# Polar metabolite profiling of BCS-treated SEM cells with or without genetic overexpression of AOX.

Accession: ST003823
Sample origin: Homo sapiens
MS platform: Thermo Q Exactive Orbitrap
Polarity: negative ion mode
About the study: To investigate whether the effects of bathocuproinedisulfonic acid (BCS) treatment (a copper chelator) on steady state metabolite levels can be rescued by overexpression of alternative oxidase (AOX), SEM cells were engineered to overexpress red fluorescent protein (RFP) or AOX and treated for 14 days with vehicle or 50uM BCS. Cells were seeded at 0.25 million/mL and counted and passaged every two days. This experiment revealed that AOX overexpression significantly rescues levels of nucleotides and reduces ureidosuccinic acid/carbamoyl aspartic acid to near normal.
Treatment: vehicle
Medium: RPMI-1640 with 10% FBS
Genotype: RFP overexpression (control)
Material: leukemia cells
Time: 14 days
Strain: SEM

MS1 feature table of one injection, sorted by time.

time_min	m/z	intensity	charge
8.01	353.009	2.7e5	-
8.01	111.020	2.5e5	-
8.01	153.067	7.4e4	-
8.01	229.959	6.6e4	-
8.03	258.023	1.2e5	-
8.05	349.014	4.7e5	1
8.06	378.049	4.0e5	-
8.06	160.992	3.7e5	-
8.06	305.024	2.2e5	-
8.06	266.998	1.7e5	-
8.06	116.983	1.6e5	-
8.06	226.985	1.5e5	-
8.06	393.049	1.5e5	-
8.06	132.868	1.3e5	-
8.06	377.053	1.2e5	-
8.06	295.885	1.2e5	-
8.06	200.020	1.1e5	-
8.06	397.008	1.1e5	-
8.06	421.043	8.8e4	-
8.06	459.026	8.5e4	-
8.06	214.985	8.1e4	-
8.06	84.009	7.2e4	-
8.06	359.048	6.7e4	-
8.06	366.970	6.5e4	-
8.06	319.048	6.0e4	-
8.06	100.004	6.0e4	-
8.06	431.030	5.9e4	-
8.06	94.925	5.8e4	-
8.06	372.079	5.6e4	-
8.06	382.965	5.6e4	-
8.08	163.017	4.2e5	-
8.08	167.021	3.5e5	-
8.08	220.983	2.2e5	-
8.08	377.034	1.6e5	1
8.08	395.044	1.1e5	-
8.08	175.013	1.1e5	-
8.08	257.041	6.9e4	-
8.08	266.002	6.1e4	-
8.10	344.031	7.1e4	-
8.11	336.062	1.1e6	-
8.11	291.053	5.9e5	1
8.11	197.808	5.3e5	-
8.11	369.013	5.2e5	1
8.11	365.054	5.2e5	1
8.11	195.051	4.4e5	-
8.11	373.063	3.7e5	-
8.11	195.811	3.4e5	-
8.11	367.069	2.9e5	-
8.11	199.805	2.5e5	-
8.11	353.036	2.0e5	-
8.11	345.027	1.9e5	1
8.11	290.057	1.8e5	-
8.11	446.991	1.7e5	1
8.11	163.034	1.7e5	-
8.11	173.082	1.7e5	-
8.11	315.033	1.6e5	-
8.11	201.052	1.4e5	-
8.11	189.021	1.4e5	-
8.11	394.009	1.3e5	-
8.11	103.000	1.2e5	-
8.11	354.068	1.1e5	-
8.11	331.053	1.0e5	-
8.11	293.069	9.3e4	-
8.11	366.073	7.4e4	-
8.11	294.008	5.9e4	-
8.13	117.019	1.2e6	-
8.13	349.039	6.7e5	-
8.13	163.079	2.3e5	-
8.13	364.057	1.3e5	-
8.13	163.037	8.3e4	-
8.13	96.009	8.1e4	-
8.13	168.009	7.2e4	-
8.13	269.014	6.7e4	-
8.15	329.073	2.8e5	-
8.16	211.001	5.1e5	-
8.16	339.075	4.5e5	1
8.16	380.986	3.7e5	-
8.16	134.987	2.0e5	-
8.16	135.023	1.4e5	-
8.16	338.077	1.2e5	-
8.16	365.013	7.3e4	-
8.16	351.056	6.9e4	-
8.16	239.129	6.7e4	-
8.16	562.066	5.8e4	-
8.18	341.018	3.6e5	1
8.18	418.996	7.8e4	-
8.18	307.085	7.2e4	-
8.18	75.009	1.1e6	-
8.18	299.062	3.8e5	-
8.18	157.051	1.4e5	-
8.18	105.008	1.4e5	-
8.18	431.057	8.8e4	-
8.18	529.997	6.3e4	-
8.20	357.068	3.0e5	1
8.21	353.054	9.2e5	1
8.21	364.991	7.1e5	-
8.21	213.982	6.5e5	-
8.21	177.040	5.6e5	-
8.21	263.058	5.2e5	-
8.21	241.012	2.5e5	-
